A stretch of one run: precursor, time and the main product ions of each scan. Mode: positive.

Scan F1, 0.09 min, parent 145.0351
Vs [over 60%]: m/z 122.0193
S [25 to 60%]: m/z 84.9599 / 121.9662
M [5 to 25%]: m/z 102.9707 / 97.0082
W [up to 5%]: m/z 103.9554 / 62.9296 / 126.9558 / 85.9634 / 135.0082 / 59.0553 / 53.0597

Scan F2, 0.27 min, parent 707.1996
Vs [over 60%]: m/z 707.1996 / 383.0868
S [25 to 60%]: m/z 158.9972
M [5 to 25%]: m/z 219.0182 / 203.0232 / 98.9758 / 239.0446 / 170.9971 / 201.0080 / 261.0309 / 279.0399 / 173.0133 / 485.3019 / 281.0542 / 194.9964 / 321.0490 / 185.0131 / 143.0015 / 249.0284 / 91.9101 / 177.0080 / 517.2628

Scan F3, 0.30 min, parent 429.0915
Vs [over 60%]: m/z 383.0863
M [5 to 25%]: m/z 203.0227 / 281.0542 / 173.0123 / 263.0433 / 239.0439 / 158.9966 / 221.0334 / 161.0122 / 401.0975 / 191.0228 / 384.0898 / 98.9753 / 185.0120 / 323.0648
W [up to 5%]: m/z 143.0015 / 177.0069 / 170.9967 / 85.0285 / 179.0226 / 215.0229 / 429.0918

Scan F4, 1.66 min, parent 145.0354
Vs [over 60%]: m/z 122.0194
S [25 to 60%]: m/z 84.9599
M [5 to 25%]: m/z 121.9665 / 102.9704 / 97.0077 / 72.0811
W [up to 5%]: m/z 120.9808 / 78.9972 / 62.9295 / 104.0087 / 103.9556 / 85.9632 / 116.9662 / 112.1117 / 98.0972

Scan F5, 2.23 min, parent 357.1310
Vs [over 60%]: m/z 357.1300
M [5 to 25%]: m/z 86.0967 / 84.0810 / 220.9357 / 208.1056 / 93.9276

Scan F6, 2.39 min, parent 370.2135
Vs [over 60%]: m/z 370.2140
S [25 to 60%]: m/z 241.0394 / 223.0286
M [5 to 25%]: m/z 91.9132 / 335.6750
W [up to 5%]: m/z 115.9338 / 70.0655 / 70.8920

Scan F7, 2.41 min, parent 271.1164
Vs [over 60%]: m/z 271.1161
M [5 to 25%]: m/z 248.0236 / 266.0340 / 192.9113 / 247.0559
W [up to 5%]: m/z 207.9859 / 84.9596 / 223.9624

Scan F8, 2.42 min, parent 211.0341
Vs [over 60%]: m/z 211.0347
M [5 to 25%]: m/z 128.9514 / 97.0651 / 95.0503 / 188.1226 / 85.0288 / 68.8952 / 81.0340

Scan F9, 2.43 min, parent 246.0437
Vs [over 60%]: m/z 223.0281 / 241.0385
M [5 to 25%]: m/z 56.9653 / 224.0327
W [up to 5%]: m/z 242.0422 / 205.0178 / 241.0636 / 197.0130 / 197.0492 / 215.0597 / 204.9992 / 86.0970 / 84.9603 / 169.0178 / 185.0361

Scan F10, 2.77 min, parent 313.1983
Vs [over 60%]: m/z 313.1979
M [5 to 25%]: m/z 248.8996 / 185.0746 / 266.9104 / 84.9598 / 192.9112
W [up to 5%]: m/z 130.0501 / 220.9054 / 174.9011 / 214.1620 / 300.7791 / 203.1362 / 196.1028 / 225.1274 / 68.8996 / 103.0690 / 53.0661 / 51.0294 / 53.9729

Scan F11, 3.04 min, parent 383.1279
Vs [over 60%]: m/z 301.1547
M [5 to 25%]: m/z 86.0967 / 302.1571 / 65.0781
W [up to 5%]: m/z 328.3603 / 70.0654

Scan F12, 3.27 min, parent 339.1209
Vs [over 60%]: m/z 339.1209
S [25 to 60%]: m/z 75.0266
W [up to 5%]: m/z 126.0913 / 215.8047 / 158.9779 / 162.7964

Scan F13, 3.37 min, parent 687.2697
Vs [over 60%]: m/z 464.2178 / 297.1227
M [5 to 25%]: m/z 589.3059 / 465.2183 / 590.1942 / 167.9903 / 473.8984 / 126.0912
W [up to 5%]: m/z 71.0838 / 67.9412 / 50.9411

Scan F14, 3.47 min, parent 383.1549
Vs [over 60%]: m/z 226.0453 / 383.1561
S [25 to 60%]: m/z 147.0444
M [5 to 25%]: m/z 237.1601 / 125.1535 / 152.0722 / 293.2054

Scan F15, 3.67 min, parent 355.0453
Vs [over 60%]: m/z 355.0458
M [5 to 25%]: m/z 91.9127 / 105.0701 / 292.2846
W [up to 5%]: m/z 93.0700 / 81.0706 / 56.9979

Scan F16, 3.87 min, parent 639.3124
Vs [over 60%]: m/z 345.1553 / 224.0661 / 212.0659
S [25 to 60%]: m/z 389.1447 / 514.2287
M [5 to 25%]: m/z 470.2404 / 346.1579 / 639.3116 / 515.2338
W [up to 5%]: m/z 337.1485 / 390.1512 / 213.0700 / 225.0687 / 173.9166 / 382.3071 / 472.8046 / 339.8691 / 461.2204 / 153.9770 / 75.0302 / 56.0388

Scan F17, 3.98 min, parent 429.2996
Vs [over 60%]: m/z 411.2910
S [25 to 60%]: m/z 429.3044 / 95.0857 / 81.0701 / 253.1945 / 159.1172 / 107.0858 / 105.0700 / 147.1168
M [5 to 25%]: m/z 133.1013 / 171.1170 / 157.1012 / 121.1016 / 131.0857 / 412.2911 / 283.2417 / 365.2851 / 173.1325 / 197.1329 / 211.1475 / 119.0856 / 187.1484

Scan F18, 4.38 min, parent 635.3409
Vs [over 60%]: m/z 331.1629
S [25 to 60%]: m/z 202.0840
M [5 to 25%]: m/z 206.0786 / 148.0738 / 204.0634 / 327.1691 / 332.1652
W [up to 5%]: m/z 544.4865 / 203.0883 / 363.7664 / 258.0883 / 149.1045 / 95.9417 / 81.0394 / 52.9910

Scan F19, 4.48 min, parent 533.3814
Vs [over 60%]: m/z 465.2532 / 447.2425
M [5 to 25%]: m/z 429.2340 / 362.2314 / 533.3766 / 411.2216 / 142.9389 / 186.8880 / 449.3840
W [up to 5%]: m/z 105.0338 / 112.0180 / 174.0769

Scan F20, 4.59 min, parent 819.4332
Vs [over 60%]: m/z 421.2102
S [25 to 60%]: m/z 315.1678
M [5 to 25%]: m/z 356.2669 / 355.2639 / 374.2775 / 422.2134
W [up to 5%]: m/z 373.2742 / 337.2535 / 159.1171 / 338.2559 / 357.2694 / 375.2803 / 412.4713 / 173.1323 / 316.1742 / 200.9810 / 565.5712 / 334.8936 / 337.0171 / 85.9651 / 50.9112

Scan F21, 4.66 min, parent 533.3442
Vs [over 60%]: m/z 465.2532
S [25 to 60%]: m/z 447.2436
M [5 to 25%]: m/z 429.2328 / 533.3434 / 511.2548 / 493.2497 / 411.2234
W [up to 5%]: m/z 488.2690 / 123.1160 / 58.9248

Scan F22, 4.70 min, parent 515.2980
Vs [over 60%]: m/z 515.2952
M [5 to 25%]: m/z 497.2809
W [up to 5%]: m/z 498.2967 / 497.2130 / 95.8986 / 445.7881 / 406.1572 / 330.1858 / 392.2094 / 283.2786 / 317.9044 / 75.0450

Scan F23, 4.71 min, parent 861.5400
Vs [over 60%]: m/z 453.2593
M [5 to 25%]: m/z 431.2801 / 454.2628
W [up to 5%]: m/z 698.9250 / 99.9706 / 77.0079 / 82.9420

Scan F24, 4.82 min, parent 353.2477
Vs [over 60%]: m/z 353.2501
S [25 to 60%]: m/z 335.2376
M [5 to 25%]: m/z 157.1014 / 159.1169 / 211.1486 / 145.1011 / 81.0701 / 336.2409 / 95.0856 / 133.1012 / 185.1322 / 317.2257 / 123.0805 / 121.1012 / 277.1947 / 107.0855 / 147.1168 / 93.0700 / 125.0963 / 119.0855 / 105.0698 / 183.1170

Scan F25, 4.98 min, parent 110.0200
Vs [over 60%]: m/z 87.0041
M [5 to 25%]: m/z 77.9991 / 96.0093 / 67.0546
W [up to 5%]: m/z 88.0041 / 90.9478 / 72.9375 / 81.0702

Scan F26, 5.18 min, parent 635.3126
Vs [over 60%]: m/z 349.1440
S [25 to 60%]: m/z 367.1553 / 224.0595
M [5 to 25%]: m/z 331.1350 / 510.2267 / 456.2175 / 343.1419 / 350.1481 / 385.1451 / 91.9100
W [up to 5%]: m/z 242.0698 / 180.1022 / 635.3117 / 254.0702 / 236.0603 / 411.1352 / 136.9148 / 552.7085 / 361.1414 / 140.0684 / 128.8801 / 293.7501

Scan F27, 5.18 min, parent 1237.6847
Vs [over 60%]: m/z 315.1677 / 224.0661
S [25 to 60%]: m/z 337.1499 / 202.0842
M [5 to 25%]: m/z 212.0651 / 327.1688 / 148.0740 / 316.1704 / 349.1489
W [up to 5%]: m/z 619.3442 / 1007.3122 / 214.9861 / 891.9728 / 101.1387 / 237.9679 / 103.9345 / 545.1921 / 257.7096 / 83.9922

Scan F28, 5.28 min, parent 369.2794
Vs [over 60%]: m/z 159.1171 / 161.1325 / 81.0702 / 145.1014 / 115.0755 / 105.0702 / 133.1017
S [25 to 60%]: m/z 147.1171 / 109.1012 / 213.1644 / 173.1329 / 107.0860 / 121.1013 / 95.0856 / 119.0859 / 131.0857 / 185.1328 / 199.1492 / 227.1799 / 187.1483
M [5 to 25%]: m/z 319.2429 / 337.2531

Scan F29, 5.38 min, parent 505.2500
Vs [over 60%]: m/z 437.2631
M [5 to 25%]: m/z 438.2677 / 297.7298 / 162.1935
W [up to 5%]: m/z 301.8796 / 91.9147 / 67.9459 / 78.9794 / 64.9057

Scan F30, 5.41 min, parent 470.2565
Vs [over 60%]: m/z 435.2487 / 447.2426
S [25 to 60%]: m/z 80.9481 / 465.2533 / 429.2332
M [5 to 25%]: m/z 413.2687 / 448.2452 / 466.2553
W [up to 5%]: m/z 440.7661 / 95.0858 / 365.7590 / 121.1018 / 107.0864 / 93.0701 / 225.9650 / 253.0195 / 137.1336

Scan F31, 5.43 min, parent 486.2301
Vs [over 60%]: m/z 445.2043
M [5 to 25%]: m/z 181.0497 / 183.0291 / 463.2150 / 285.0754 / 107.0493 / 446.2109 / 213.0909 / 286.0792 / 165.0189 / 287.0919 / 139.0383 / 415.9445 / 164.0687 / 243.0503

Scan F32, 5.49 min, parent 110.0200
Vs [over 60%]: m/z 87.0042
M [5 to 25%]: m/z 77.9990 / 96.0094 / 67.0547
W [up to 5%]: m/z 88.0043 / 97.0098 / 72.9375 / 86.0066 / 90.9481 / 81.0702

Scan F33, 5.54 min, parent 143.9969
Vs [over 60%]: m/z 121.9663 / 84.9599 / 79.0182
S [25 to 60%]: m/z 88.0234 / 122.0193
M [5 to 25%]: m/z 70.0130 / 62.9295 / 120.0237 / 103.9561 / 56.9655 / 102.9708 / 60.9585
W [up to 5%]: m/z 120.9659 / 97.0079 / 128.0630 / 100.1127 / 120.9810 / 60.9556 / 57.0781

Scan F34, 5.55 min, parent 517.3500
Vs [over 60%]: m/z 517.3467
M [5 to 25%]: m/z 499.3409 / 91.9142 / 325.3012
W [up to 5%]: m/z 172.7935 / 308.6955

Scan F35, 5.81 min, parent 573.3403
Vs [over 60%]: m/z 202.0838
S [25 to 60%]: m/z 315.1677 / 327.1682 / 146.0575
M [5 to 25%]: m/z 148.0732 / 573.3411
W [up to 5%]: m/z 203.0876 / 316.1714 / 281.1634 / 520.0798 / 385.6682 / 191.0654 / 253.9763 / 80.9826 / 54.0211

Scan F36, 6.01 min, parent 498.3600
Vs [over 60%]: m/z 199.1692
M [5 to 25%]: m/z 90.9770 / 438.3921 / 131.0717 / 370.6629

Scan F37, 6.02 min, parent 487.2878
Vs [over 60%]: m/z 278.1887 / 87.1148 / 55.9247

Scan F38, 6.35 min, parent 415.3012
Vs [over 60%]: m/z 415.3032
S [25 to 60%]: m/z 115.0366
W [up to 5%]: m/z 397.3080 / 95.0855 / 109.1013 / 323.2548 / 379.2999 / 145.1010 / 121.1011 / 159.1171 / 81.0700 / 93.0698 / 107.0854 / 64.9777 / 80.9480 / 105.0697 / 147.1171 / 175.1486 / 135.1170 / 119.0850 / 199.1480 / 91.9124

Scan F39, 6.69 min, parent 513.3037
Vs [over 60%]: m/z 513.3008
M [5 to 25%]: m/z 198.9747 / 89.0599 / 421.2125 / 468.7180
W [up to 5%]: m/z 112.9929

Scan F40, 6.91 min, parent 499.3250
Vs [over 60%]: m/z 499.3186
M [5 to 25%]: m/z 90.9767 / 158.9647
W [up to 5%]: m/z 226.9513 / 78.1102 / 203.9491 / 125.0710

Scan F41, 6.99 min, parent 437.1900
Vs [over 60%]: m/z 414.1735
S [25 to 60%]: m/z 337.1825
M [5 to 25%]: m/z 355.1929 / 307.1141 / 366.0616 / 362.2320 / 139.0855 / 185.1317 / 277.9427 / 65.0313

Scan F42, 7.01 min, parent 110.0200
Vs [over 60%]: m/z 87.0042
M [5 to 25%]: m/z 77.9990 / 96.0093 / 67.0546 / 88.0043
W [up to 5%]: m/z 97.0096 / 72.9374 / 86.0065 / 90.9479 / 81.0700

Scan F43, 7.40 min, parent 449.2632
Vs [over 60%]: m/z 449.2636
S [25 to 60%]: m/z 299.1956
W [up to 5%]: m/z 300.2039 / 298.3307 / 70.9918

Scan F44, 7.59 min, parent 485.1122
Vs [over 60%]: m/z 485.1125
W [up to 5%]: m/z 317.0738 / 91.9106 / 104.0695 / 115.0542 / 145.9787 / 192.9322

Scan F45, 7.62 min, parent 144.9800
Vs [over 60%]: m/z 121.9662
M [5 to 25%]: m/z 62.9295 / 103.9556 / 144.9822
W [up to 5%]: m/z 100.1121 / 122.9694

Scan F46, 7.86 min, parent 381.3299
Vs [over 60%]: m/z 381.3303
M [5 to 25%]: m/z 145.0431 / 129.0480 / 174.1734 / 269.2400 / 87.8826 / 157.1345 / 312.8517 / 94.8750 / 69.9494
W [up to 5%]: m/z 50.0371

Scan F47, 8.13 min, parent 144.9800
Vs [over 60%]: m/z 121.9662
M [5 to 25%]: m/z 62.9295 / 103.9556 / 144.9822
W [up to 5%]: m/z 100.1121 / 122.9697

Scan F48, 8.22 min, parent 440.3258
Vs [over 60%]: m/z 440.3251
M [5 to 25%]: m/z 90.9767 / 158.0341 / 305.2828 / 123.1169 / 330.1727

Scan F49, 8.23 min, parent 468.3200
Vs [over 60%]: m/z 468.3212
M [5 to 25%]: m/z 319.2600 / 187.0366 / 172.0494
W [up to 5%]: m/z 213.0882 / 173.0562 / 293.2734 / 80.9481 / 134.1418 / 57.9593

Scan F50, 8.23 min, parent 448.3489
Vs [over 60%]: m/z 151.0755
S [25 to 60%]: m/z 191.1066 / 152.0787
M [5 to 25%]: m/z 90.9769 / 205.1226 / 177.0912 / 165.0914 / 402.3403 / 206.1251 / 192.1101
W [up to 5%]: m/z 317.2967 / 95.0858 / 166.0944 / 437.5035 / 429.9134 / 167.0959 / 79.9726

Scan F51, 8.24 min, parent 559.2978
Vs [over 60%]: m/z 491.3106
M [5 to 25%]: m/z 341.2427 / 492.3146 / 513.2920
W [up to 5%]: m/z 195.0391 / 342.2450 / 312.9934 / 218.9858 / 180.9340

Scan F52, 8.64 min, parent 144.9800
Vs [over 60%]: m/z 121.9662
M [5 to 25%]: m/z 62.9295 / 103.9556 / 144.9822
W [up to 5%]: m/z 122.9699 / 100.1122

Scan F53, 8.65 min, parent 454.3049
Vs [over 60%]: m/z 454.3000
S [25 to 60%]: m/z 291.2298
W [up to 5%]: m/z 186.0648 / 172.0496 / 143.9048 / 451.5294 / 245.9450 / 89.9064 / 52.0804

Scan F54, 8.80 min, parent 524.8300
Vs [over 60%]: m/z 184.8892 / 252.8772
M [5 to 25%]: m/z 320.8638 / 362.0718 / 181.8983

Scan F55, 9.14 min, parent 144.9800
Vs [over 60%]: m/z 121.9662
M [5 to 25%]: m/z 62.9295 / 103.9555 / 144.9821
W [up to 5%]: m/z 100.1122 / 122.9697

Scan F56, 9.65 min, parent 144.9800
Vs [over 60%]: m/z 121.9662
M [5 to 25%]: m/z 62.9295 / 103.9556
W [up to 5%]: m/z 144.9822 / 120.9650

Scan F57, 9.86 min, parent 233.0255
Vs [over 60%]: m/z 104.0082
S [25 to 60%]: m/z 87.9770
M [5 to 25%]: m/z 147.0142 / 105.0034

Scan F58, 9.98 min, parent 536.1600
Vs [over 60%]: m/z 299.0614
S [25 to 60%]: m/z 167.0556
M [5 to 25%]: m/z 91.0574 / 149.0452 / 281.0511 / 73.0471 / 195.9699 / 344.9769 / 300.0601 / 263.9575 / 239.0952 / 415.0388 / 359.0283 / 283.0302 / 331.9462 / 223.0636 / 225.0439
W [up to 5%]: m/z 503.1059 / 455.0436 / 415.2419 / 133.0030 / 446.6548

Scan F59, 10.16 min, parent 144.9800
Vs [over 60%]: m/z 121.9662
M [5 to 25%]: m/z 62.9295 / 103.9556 / 144.9822

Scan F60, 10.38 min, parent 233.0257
Vs [over 60%]: m/z 104.0082
S [25 to 60%]: m/z 87.9772 / 147.0140
M [5 to 25%]: m/z 105.0037 / 154.9165

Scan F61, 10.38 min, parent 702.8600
Vs [over 60%]: m/z 226.9519 / 158.9643
S [25 to 60%]: m/z 90.9766
M [5 to 25%]: m/z 362.9276 / 598.1743
W [up to 5%]: m/z 159.9197 / 201.2312 / 185.9207 / 87.0009 / 212.8655 / 93.0930

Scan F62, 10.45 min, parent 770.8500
Vs [over 60%]: m/z 226.9514
S [25 to 60%]: m/z 158.9642 / 90.9769
M [5 to 25%]: m/z 362.9247 / 557.1064 / 623.4263 / 597.2634 / 153.9112 / 145.9126 / 142.9081 / 80.9480 / 90.8963

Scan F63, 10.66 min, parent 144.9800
Vs [over 60%]: m/z 121.9662
M [5 to 25%]: m/z 62.9295 / 103.9556 / 144.9823

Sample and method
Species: Rattus norvegicus
Instrument: Q Exactive
Preparation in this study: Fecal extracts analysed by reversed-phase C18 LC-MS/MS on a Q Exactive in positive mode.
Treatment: prebiotic diet
Setting: normal light-dark cycle
Material: feces
Study: ONR Primary - Rat - fecal
Repository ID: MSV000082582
